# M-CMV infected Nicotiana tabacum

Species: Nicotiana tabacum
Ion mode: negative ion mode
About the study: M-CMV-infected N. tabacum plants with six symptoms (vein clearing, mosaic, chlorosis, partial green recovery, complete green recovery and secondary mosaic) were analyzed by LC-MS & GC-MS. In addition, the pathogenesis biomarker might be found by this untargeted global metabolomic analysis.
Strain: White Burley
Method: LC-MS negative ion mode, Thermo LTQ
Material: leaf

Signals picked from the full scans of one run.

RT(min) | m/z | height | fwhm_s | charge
6.20 | 591.8 | 1.9e3 | 4 | -
6.20 | 388.2 | 1.6e3 | 3 | -
6.20 | 794.9 | 1.4e3 | 2 | -
6.20 | 807.5 | 1.4e3 | 7 | -
6.20 | 714.6 | 1.3e3 | 5 | -
6.20 | 893.7 | 1.2e3 | 2 | -
6.20 | 509.3 | 1.1e3 | 4 | -
6.20 | 212.3 | 9.7e2 | 6 | -
6.21 | 505.5 | 4.1e3 | 3 | -
6.21 | 464.6 | 3.9e3 | 5 | -
6.21 | 678.9 | 3.2e3 | 8 | -
6.21 | 858.5 | 2.9e3 | 5 | -
6.21 | 792.7 | 2.9e3 | 6 | -
6.21 | 341.3 | 2.1e3 | 9 | -
6.21 | 195.0 | 1.9e3 | 11 | -
6.21 | 611.9 | 1.8e3 | 9 | -
6.21 | 890.9 | 1.7e3 | 9 | -
6.21 | 704.8 | 1.7e3 | 5 | -
6.21 | 857.6 | 1.7e3 | 4 | -
6.21 | 904.0 | 1.6e3 | 6 | -
6.21 | 597.6 | 1.3e3 | 9 | -
6.21 | 825.4 | 1.3e3 | 6 | -
6.21 | 908.6 | 1.2e3 | 4 | -
6.21 | 539.6 | 1.0e3 | 4 | -
6.21 | 736.7 | 9.8e2 | 4 | -
6.21 | 766.8 | 7.4e2 | 3 | -
6.22 | 929.5 | 5.4e3 | 6 | -
6.22 | 675.0 | 4.8e3 | 2 | 1
6.22 | 638.6 | 3.9e3 | 6 | -
6.22 | 930.8 | 3.6e3 | 6 | -
6.22 | 111.1 | 3.1e3 | 7 | -
6.22 | 642.6 | 2.9e3 | 2 | -
6.22 | 563.7 | 2.4e3 | 3 | -
6.22 | 385.2 | 2.1e3 | 6 | -
6.22 | 687.9 | 2.1e3 | 10 | -
6.22 | 85.0 | 2.0e3 | 30 | -
6.22 | 479.5 | 1.9e3 | 2 | -
6.22 | 868.5 | 1.9e3 | 3 | -
6.22 | 690.0 | 1.9e3 | 5 | 1
6.22 | 686.7 | 1.8e3 | 4 | -
6.22 | 916.4 | 1.4e3 | 4 | -
6.22 | 303.3 | 1.4e3 | 4 | -
6.22 | 809.7 | 1.3e3 | 5 | -
6.22 | 298.3 | 1.3e3 | 10 | -
6.22 | 921.5 | 1.3e3 | 2 | -
6.22 | 235.2 | 1.2e3 | 6 | -
6.22 | 487.7 | 1.2e3 | 3 | -
6.22 | 566.7 | 9.7e2 | 3 | -
6.23 | 659.0 | 4.7e3 | 2 | -
6.23 | 651.8 | 3.9e3 | 5 | -
6.23 | 673.9 | 2.7e3 | 4 | -
6.23 | 337.5 | 2.7e3 | 3 | -
6.23 | 971.9 | 1.9e3 | 5 | -
6.23 | 896.4 | 1.8e3 | 2 | 1
6.23 | 884.3 | 1.7e3 | 6 | -
6.23 | 712.6 | 1.7e3 | 7 | 1
6.23 | 928.6 | 1.5e3 | 6 | -
6.23 | 504.5 | 1.5e3 | 8 | -
6.23 | 684.2 | 1.5e3 | 3 | -
6.23 | 462.5 | 1.3e3 | 4 | -
6.23 | 132.3 | 1.3e3 | 2 | -
6.23 | 203.2 | 1.1e3 | 4 | -
6.23 | 240.2 | 9.8e2 | 4 | -
6.23 | 780.5 | 9.5e2 | 7 | -
6.23 | 265.2 | 8.8e2 | 3 | -
6.23 | 134.3 | 5.6e3 | 4 | -
6.23 | 888.0 | 4.7e3 | 3 | -
6.23 | 889.0 | 4.6e3 | 4 | 1
6.23 | 816.7 | 3.8e3 | 9 | -
6.23 | 464.9 | 3.5e3 | 1 | -
6.23 | 817.7 | 3.5e3 | 9 | 1
6.23 | 507.5 | 3.1e3 | 4 | -
6.23 | 391.0 | 2.5e3 | 4 | -
6.23 | 327.1 | 2.3e3 | 2 | -
6.23 | 870.3 | 2.2e3 | 17 | -
6.23 | 850.3 | 2.2e3 | 4 | -
6.23 | 705.8 | 1.6e3 | 14 | -
6.23 | 763.5 | 1.5e3 | 3 | -
6.23 | 830.1 | 1.5e3 | 5 | -
6.23 | 370.5 | 1.3e3 | 5 | -
6.23 | 804.2 | 1.1e3 | 3 | -
6.23 | 757.7 | 1.1e3 | 8 | -
6.23 | 902.8 | 7.4e2 | 3 | -
6.24 | 930.2 | 5.5e3 | 4 | -
6.24 | 721.7 | 4.4e3 | 5 | 1
6.24 | 356.8 | 4.4e3 | 1 | -
6.24 | 913.4 | 3.2e3 | 5 | 1
6.24 | 821.6 | 2.9e3 | 2 | 1
6.24 | 843.7 | 2.8e3 | 6 | -
6.24 | 699.6 | 2.2e3 | 9 | -
6.24 | 411.2 | 1.8e3 | 5 | -
6.24 | 228.3 | 1.5e3 | 5 | -
6.24 | 865.3 | 1.2e3 | 2 | -
6.24 | 971.4 | 1.2e3 | 3 | -
6.24 | 154.1 | 1.2e3 | 14 | -
6.24 | 920.6 | 1.2e3 | 3 | -
6.24 | 579.7 | 9.3e2 | 7 | -
6.24 | 326.3 | 9.1e2 | 4 | -
6.24 | 349.5 | 8.2e2 | 3 | -
6.25 | 806.2 | 2.1e3 | 3 | -
6.25 | 671.6 | 2.1e3 | 4 | 1
6.25 | 884.7 | 2.0e3 | 2 | -
6.25 | 787.7 | 1.8e3 | 2 | -
6.25 | 534.9 | 1.6e3 | 2 | -
6.25 | 823.8 | 1.4e3 | 7 | -
6.25 | 538.6 | 1.3e3 | 2 | -
6.25 | 630.7 | 9.3e2 | 3 | -
6.25 | 232.2 | 8.7e2 | 3 | -
6.25 | 903.7 | 7.6e2 | 5 | -
6.25 | 815.7 | 5.4e3 | 4 | -
6.25 | 824.8 | 3.2e3 | 4 | 1
6.25 | 929.2 | 2.6e3 | 5 | -
6.26 | 160.1 | 2.1e3 | 3 | -
6.26 | 856.5 | 9.9e2 | 3 | -
6.26 | 802.2 | 9.7e2 | 2 | -
6.26 | 194.3 | 9.2e2 | 2 | -
6.26 | 398.4 | 9.1e2 | 4 | -
6.27 | 237.1 | 8.8e2 | 9 | -
6.28 | 242.9 | 3.7e3 | 9 | -
6.28 | 951.3 | 9.3e2 | 2 | -
6.29 | 132.1 | 1.6e3 | 3 | -
6.29 | 970.9 | 9.6e2 | 2 | -
6.29 | 221.0 | 9.2e2 | 22 | -
6.30 | 384.7 | 1.1e3 | 9 | -
6.30 | 992.7 | 7.7e2 | 1 | -
6.30 | 198.1 | 1.5e3 | 31 | -
6.30 | 370.7 | 1.4e3 | 5 | -
6.30 | 484.6 | 1.2e3 | 5 | 1
6.31 | 372.7 | 2.9e3 | 5 | -
6.31 | 440.7 | 2.0e3 | 5 | -
6.31 | 272.8 | 1.7e3 | 10 | -
6.31 | 220.2 | 1.1e3 | 10 | -
6.31 | 436.9 | 7.8e2 | 8 | -
6.32 | 356.8 | 3.4e3 | 6 | -
6.32 | 264.5 | 1.7e3 | 3 | -
6.32 | 250.2 | 1.4e3 | 11 | -
6.32 | 176.1 | 7.5e2 | 21 | -
6.33 | 250.9 | 3.9e3 | 9 | -
6.33 | 440.3 | 2.6e3 | 2 | -
6.33 | 312.5 | 1.5e3 | 4 | -
6.33 | 418.0 | 9.7e2 | 5 | -
6.33 | 204.4 | 9.5e2 | 10 | -
6.33 | 524.5 | 9.3e2 | 3 | -
6.33 | 395.8 | 8.9e2 | 4 | -
6.33 | 412.6 | 8.7e2 | 4 | -
6.33 | 433.1 | 7.7e2 | 4 | -
6.33 | 394.8 | 7.4e2 | 8 | -
6.34 | 364.8 | 1.1e3 | 8 | -
6.34 | 236.3 | 1.1e3 | 4 | -
6.34 | 378.8 | 8.2e2 | 7 | -
6.34 | 280.3 | 1.2e3 | 4 | -
6.34 | 209.1 | 9.7e2 | 16 | -
6.35 | 254.5 | 5.1e3 | 12 | -
6.35 | 111.2 | 2.5e3 | 3 | -
6.35 | 201.1 | 1.2e3 | 26 | -
6.35 | 325.1 | 7.8e2 | 2 | -
6.35 | 347.0 | 7.3e2 | 9 | -
6.36 | 210.0 | 9.1e2 | 16 | -
6.36 | 344.9 | 8.8e2 | 5 | -
6.37 | 228.2 | 1.9e3 | 7 | -
6.37 | 350.6 | 1.3e3 | 5 | -
6.38 | 330.0 | 9.2e2 | 5 | -
6.39 | 110.2 | 9.6e2 | 3 | -
6.39 | 366.9 | 8.6e2 | 2 | -
6.40 | 266.8 | 1.5e3 | 10 | -
6.40 | 325.4 | 7.8e2 | 4 | -
6.40 | 224.0 | 7.4e2 | 4 | -
6.41 | 146.0 | 4.1e3 | 25 | -
6.41 | 144.1 | 3.3e3 | 21 | -
6.41 | 134.1 | 2.6e3 | 24 | -
6.41 | 280.5 | 1.0e3 | 3 | -
6.43 | 206.9 | 2.2e3 | 15 | -
6.44 | 142.1 | 1.5e3 | 18 | -
6.45 | 81.0 | 5.0e3 | 21 | -
6.45 | 236.1 | 1.0e3 | 5 | -
6.46 | 222.2 | 1.4e3 | 6 | -
6.46 | 192.1 | 9.6e2 | 25 | -
6.46 | 314.2 | 9.0e2 | 12 | -
6.46 | 350.2 | 8.4e2 | 2 | -
6.47 | 258.8 | 8.8e2 | 18 | -
6.47 | 86.3 | 3.0e3 | 10 | -
6.49 | 111.0 | 1.7e3 | 6 | -
6.52 | 244.8 | 1.0e3 | 28 | -
6.52 | 264.1 | 8.7e2 | 9 | -
6.52 | 243.1 | 8.4e2 | 3 | -
6.53 | 236.7 | 2.5e3 | 22 | 1
6.54 | 192.9 | 2.3e3 | 31 | -
6.56 | 280.6 | 8.6e2 | 1 | -
6.58 | 156.2 | 1.9e3 | 3 | -
6.59 | 160.3 | 1.3e3 | 4 | -
6.59 | 244.6 | 1.0e3 | 7 | -
6.66 | 226.2 | 7.6e2 | 3 | -
6.74 | 278.6 | 8.9e2 | 34 | -
6.77 | 236.2 | 7.4e2 | 6 | -
6.81 | 222.1 | 1.7e3 | 5 | -
6.89 | 222.1 | 9.6e2 | 3 | -
7.03 | 88.1 | 1.9e3 | 21 | -
7.06 | 252.8 | 8.3e2 | 5 | -
7.21 | 96.1 | 1.0e3 | 5 | -
7.30 | 178.2 | 1.6e3 | 6 | -
